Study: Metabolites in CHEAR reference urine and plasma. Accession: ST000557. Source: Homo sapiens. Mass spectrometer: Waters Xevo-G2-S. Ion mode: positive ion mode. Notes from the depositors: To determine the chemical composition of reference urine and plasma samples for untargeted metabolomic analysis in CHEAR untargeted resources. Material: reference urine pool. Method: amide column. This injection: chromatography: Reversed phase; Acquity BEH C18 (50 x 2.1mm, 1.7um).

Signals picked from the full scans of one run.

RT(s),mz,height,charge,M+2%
316,247.138,6.7e2,-,-
318,206.159,8.1e2,-,-
318,144.100,5.7e2,-,-
319,265.112,1.0e3,-,-
319,456.217,1.0e3,-,-
319,802.178,7.5e2,-,-
319,1186.257,3.7e2,-,-
319,1140.178,3.5e2,-,-
320,144.138,1.4e3,-,-
322,377.109,1.3e3,-,-
322,84.081,1.2e3,-,-
322,377.126,7.7e2,-,-
322,1020.240,4.1e2,-,-
323,900.144,7.6e2,-,-
325,161.130,1.3e3,-,-
326,369.248,7.1e2,-,-
327,193.135,1.3e3,-,-
327,704.164,1.0e3,-,-
327,690.187,8.4e2,-,-
327,971.246,8.2e2,-,-
327,557.092,8.1e2,-,-
327,957.217,7.5e2,-,-
327,1069.254,7.1e2,-,-
327,459.128,5.8e2,-,-
328,135.056,1.6e3,-,-
328,957.249,6.3e2,-,-
329,704.232,1.2e3,-,-
329,203.157,9.4e2,-,-
329,259.153,8.1e2,-,-
329,342.143,7.8e2,-,-
329,169.063,7.3e2,-,-
329,1055.224,4.6e2,-,-
330,154.063,6.7e2,-,-
330,145.172,5.7e2,-,-
330,145.167,4.7e2,-,-
331,437.149,1.4e3,-,-
331,690.215,6.7e2,-,-
332,114.063,9.1e2,-,-
332,178.064,8.1e2,-,-
332,557.104,5.2e2,-,-
333,135.055,1.5e3,-,-
333,223.071,9.6e2,-,-
333,246.180,6.3e2,-,-
333,107.060,5.2e2,-,-
333,944.235,4.5e2,-,-
334,154.068,8.0e2,-,-
334,690.156,7.5e2,-,-
334,284.129,6.5e2,-,-
334,423.124,3.6e2,-,-
335,325.163,1.6e3,-,-
335,209.058,1.3e3,-,-
335,112.039,5.8e2,-,-
336,325.151,9.5e2,-,-
336,260.186,6.2e2,-,-
336,676.145,4.9e2,-,-
336,943.251,4.8e2,-,-
337,100.076,9.3e2,-,-
337,160.157,5.8e2,-,-
337,1072.236,5.3e2,-,-
338,203.152,1.2e3,-,-
338,676.177,1.0e3,1,-
338,299.135,5.3e2,-,-
339,234.946,3.9e2,-,-
339,145.578,3.6e2,-,-
340,83.060,1.5e3,-,-
340,93.044,1.4e3,-,-
340,178.050,7.4e2,-,-
340,662.165,6.9e2,-,-
341,252.133,1.4e3,-,-
341,311.149,1.2e3,-,-
341,160.146,7.3e2,-,-
341,132.077,5.8e2,-,-
341,662.182,3.9e2,-,-
342,252.074,1.2e3,-,-
342,134.071,8.3e2,-,-
342,307.972,6.0e2,-,-
342,293.089,5.9e2,-,-
342,112.088,5.0e2,-,-
342,956.086,3.9e2,-,-
342,445.106,3.6e2,-,-
342,283.179,3.4e2,-,-
343,291.130,1.6e3,-,-
343,182.980,5.5e2,-,-
343,189.147,5.4e2,-,-
344,153.060,1.4e3,-,-
344,289.148,1.1e3,-,-
345,136.057,6.5e2,-,-
345,291.158,5.5e2,-,-
345,205.118,3.8e2,-,-
345,222.113,3.0e2,-,-
346,415.046,1.3e3,-,-
346,163.123,1.1e3,-,-
346,289.122,4.2e2,-,-
347,188.178,9.8e2,-,-
347,400.153,7.9e2,-,-
347,188.167,5.9e2,-,-
347,224.120,4.8e2,-,-
347,239.151,4.3e2,-,-
348,498.116,4.9e2,-,-
348,129.103,3.6e2,-,-
349,279.087,7.2e2,-,-
349,163.129,4.7e2,-,-
349,187.072,4.1e2,-,-
349,531.144,3.9e2,-,-
349,195.123,3.4e2,-,-
350,171.075,1.0e3,-,-
350,589.129,7.1e2,-,-
350,103.955,7.0e2,-,-
350,162.115,3.6e2,-,-
351,123.056,1.1e3,-,-
351,138.056,8.4e2,-,-
351,309.151,7.1e2,-,-
351,131.086,5.5e2,-,-
352,309.168,1.3e3,-,-
352,244.126,5.0e2,-,-
352,722.514,3.4e2,-,-
354,290.156,1.5e3,-,-
354,132.082,1.2e3,-,-
354,589.141,1.2e3,-,-
354,157.089,5.3e2,-,-
355,132.077,1.5e3,-,-
355,252.060,1.2e3,-,-
355,711.088,6.1e2,-,-
355,169.098,5.1e2,-,-
355,194.116,5.0e2,-,-
355,283.169,4.0e2,-,-
355,229.154,3.9e2,-,-
355,870.305,3.4e2,-,-
356,328.124,1.3e3,-,-
356,489.163,7.6e2,-,-
356,109.079,6.5e2,-,-
356,359.980,5.8e2,-,-
356,391.180,5.4e2,-,-
356,274.058,3.1e2,-,-
357,289.153,1.4e3,-,-
357,391.189,9.5e2,-,-
357,589.126,9.1e2,-,-
357,489.138,8.0e2,-,-
357,110.023,6.1e2,-,-
357,133.094,5.8e2,-,-
357,227.116,3.9e2,-,-
357,115.086,3.7e2,-,-
358,279.091,1.3e3,-,-
358,589.172,9.4e2,-,-
358,360.997,4.7e2,-,-
358,590.162,3.8e2,-,-
358,831.198,3.4e2,-,-
358,713.094,3.3e2,-,-
359,157.069,1.0e3,-,-
359,339.099,7.9e2,-,-
359,109.074,7.7e2,-,-
359,353.131,7.5e2,-,-
359,325.161,6.7e2,-,-
359,546.401,6.2e2,-,-
359,153.071,4.3e2,-,-
359,95.062,4.2e2,-,-
359,290.020,3.2e2,-,-
360,116.071,1.1e3,-,-
360,84.083,8.0e2,-,-
360,344.225,7.4e2,-,-
360,162.115,5.8e2,-,-
360,291.900,5.8e2,-,-
360,266.080,5.2e2,-,-
360,583.161,5.1e2,-,-
361,302.137,1.2e3,-,-
361,417.035,9.1e2,-,-
361,583.193,6.9e2,-,-
361,298.069,6.0e2,-,-
361,416.046,3.8e2,-,-
361,655.041,3.3e2,-,-
361,137.981,2.4e2,-,-
362,103.956,9.9e2,-,-
362,174.088,9.3e2,-,-
362,590.427,6.2e2,-,-
362,789.314,5.1e2,-,-
362,471.102,4.3e2,-,-
362,244.128,3.5e2,-,-
362,187.076,3.4e2,-,-
362,293.167,3.2e2,-,-
363,789.284,1.2e3,1,-
363,358.134,1.0e3,-,-
363,263.117,7.0e2,-,-
363,141.065,5.0e2,-,-
363,634.448,4.4e2,-,-
363,242.285,4.2e2,-,-
363,498.396,3.9e2,-,-
363,327.204,2.8e2,-,-
364,775.157,5.9e2,-,-
364,344.231,5.6e2,-,-
364,307.160,2.6e2,-,-
365,146.981,1.4e3,-,-
365,182.985,1.1e3,-,-
365,711.097,9.4e2,-,-
365,116.053,7.9e2,-,-
365,388.253,7.7e2,-,-
365,318.126,6.2e2,-,-
365,123.060,4.4e2,-,-
366,360.988,1.1e3,-,-
366,191.114,5.7e2,-,-
366,677.178,5.3e2,-,-
